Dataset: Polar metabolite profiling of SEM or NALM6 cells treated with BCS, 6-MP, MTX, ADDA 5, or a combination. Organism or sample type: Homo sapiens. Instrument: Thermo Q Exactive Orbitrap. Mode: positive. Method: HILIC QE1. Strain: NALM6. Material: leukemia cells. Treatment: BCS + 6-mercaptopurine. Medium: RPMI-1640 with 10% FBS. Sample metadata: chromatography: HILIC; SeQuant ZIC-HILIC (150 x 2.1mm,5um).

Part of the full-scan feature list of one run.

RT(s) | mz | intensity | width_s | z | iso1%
596 | 176.082 | 5.9e4 | 13 | - | -
597 | 389.080 | 9.5e5 | 16 | 1 | 15
597 | 331.077 | 7.0e5 | 19 | 1 | 12
597 | 261.071 | 6.7e5 | 21 | 1 | 9
597 | 391.098 | 5.6e5 | 18 | 1 | 14
597 | 346.124 | 5.6e5 | 16 | 1 | 15
597 | 230.113 | 5.4e5 | 36 | - | -
597 | 598.000 | 4.9e5 | 26 | 1 | 24
597 | 376.098 | 1.6e5 | 19 | - | -
597 | 424.108 | 1.2e5 | 29 | - | -
597 | 288.082 | 1.1e5 | 19 | - | -
597 | 197.055 | 8.5e4 | 21 | - | -
597 | 190.118 | 8.0e4 | 24 | - | -
597 | 474.081 | 7.1e4 | 15 | - | -
597 | 182.044 | 7.0e4 | 57 | - | -
597 | 411.124 | 6.8e4 | 16 | - | -
597 | 378.169 | 6.8e4 | 13 | - | -
597 | 194.045 | 6.6e4 | 76 | - | -
597 | 297.101 | 6.5e4 | 8 | - | -
597 | 243.061 | 5.9e4 | 19 | - | -
597 | 135.101 | 5.8e4 | 18 | - | -
597 | 229.199 | 5.7e4 | 21 | - | -
597 | 173.021 | 5.3e4 | 18 | - | -
599 | 349.087 | 9.2e5 | 23 | - | -
599 | 304.066 | 8.6e5 | 15 | 1 | 10
599 | 229.045 | 2.6e5 | 15 | - | -
599 | 282.081 | 2.0e5 | 21 | - | -
599 | 267.083 | 1.4e5 | 44 | - | -
599 | 366.114 | 1.1e5 | 16 | - | -
599 | 253.045 | 1.0e5 | 13 | - | -
599 | 295.056 | 8.3e4 | 11 | - | -
599 | 233.065 | 7.7e4 | 54 | - | -
599 | 363.103 | 6.5e4 | 21 | - | -
599 | 216.050 | 6.2e4 | 28 | - | -
602 | 124.082 | 5.9e5 | 26 | - | -
602 | 308.097 | 4.1e5 | 23 | - | -
602 | 476.033 | 1.6e5 | 15 | - | -
602 | 410.122 | 8.5e4 | 16 | - | -
602 | 450.135 | 7.4e4 | 15 | - | -
602 | 276.195 | 7.3e4 | 96 | - | -
602 | 346.075 | 6.8e4 | 24 | - | -
602 | 335.059 | 6.2e4 | 10 | - | -
602 | 381.171 | 5.5e4 | 28 | - | -
602 | 439.119 | 5.4e4 | 19 | - | -
604 | 231.011 | 5.1e5 | 16 | - | -
604 | 124.083 | 4.8e5 | 21 | - | -
604 | 442.063 | 4.5e5 | 16 | - | -
604 | 584.088 | 3.3e5 | 13 | 1 | 25
604 | 330.045 | 2.8e5 | 15 | - | -
604 | 226.055 | 1.9e5 | 16 | - | -
604 | 447.018 | 1.6e5 | 16 | - | -
604 | 441.066 | 1.3e5 | 13 | - | -
604 | 286.055 | 1.1e5 | 21 | - | -
604 | 406.097 | 1.0e5 | 42 | - | -
604 | 180.050 | 1.0e5 | 13 | - | -
604 | 458.022 | 9.4e4 | 13 | - | -
604 | 358.086 | 9.2e4 | 31 | - | -
604 | 289.055 | 8.8e4 | 26 | - | -
604 | 379.098 | 8.7e4 | 55 | - | -
604 | 497.124 | 8.7e4 | 83 | - | -
604 | 200.183 | 8.0e4 | 153 | - | -
604 | 356.058 | 7.3e4 | 10 | - | -
604 | 461.103 | 7.3e4 | 23 | - | -
604 | 537.191 | 6.6e4 | 32 | - | -
604 | 178.071 | 6.1e4 | 19 | - | -
606 | 405.009 | 8.5e5 | 13 | 1 | 10
606 | 291.129 | 7.0e5 | 11 | - | -
606 | 336.103 | 5.1e5 | 19 | - | -
606 | 334.076 | 4.8e5 | 18 | - | -
606 | 252.993 | 3.5e5 | 47 | - | -
606 | 277.066 | 3.4e5 | 18 | - | -
606 | 422.035 | 2.5e5 | 15 | - | -
606 | 529.985 | 2.4e5 | 19 | - | -
606 | 437.091 | 2.0e5 | 37 | - | -
606 | 303.047 | 1.8e5 | 21 | - | -
606 | 165.051 | 1.7e5 | 26 | - | -
606 | 252.071 | 1.7e5 | 19 | - | -
606 | 589.044 | 1.4e5 | 13 | - | -
606 | 470.114 | 1.1e5 | 26 | - | -
606 | 479.114 | 9.2e4 | 23 | - | -
606 | 337.030 | 9.2e4 | 18 | - | -
606 | 376.087 | 9.1e4 | 18 | - | -
606 | 452.103 | 8.1e4 | 71 | - | -
606 | 151.050 | 8.0e4 | 65 | - | -
606 | 268.966 | 7.3e4 | 42 | - | -
606 | 96.044 | 7.1e4 | 11 | - | -
606 | 342.043 | 6.7e4 | 34 | - | -
606 | 454.997 | 6.7e4 | 6 | - | -
606 | 147.091 | 6.6e4 | 8 | - | -
606 | 309.092 | 6.6e4 | 16 | - | -
606 | 390.102 | 6.4e4 | 10 | - | -
606 | 170.117 | 5.9e4 | 24 | - | -
607 | 333.092 | 4.1e5 | 13 | - | -
607 | 316.065 | 1.1e5 | 68 | - | -
607 | 200.040 | 1.0e5 | 16 | - | -
607 | 746.097 | 9.1e4 | 18 | - | -
607 | 348.092 | 7.4e4 | 24 | - | -
607 | 426.991 | 7.3e4 | 10 | - | -
607 | 311.108 | 7.3e4 | 16 | - | -
607 | 364.087 | 6.1e4 | 16 | - | -
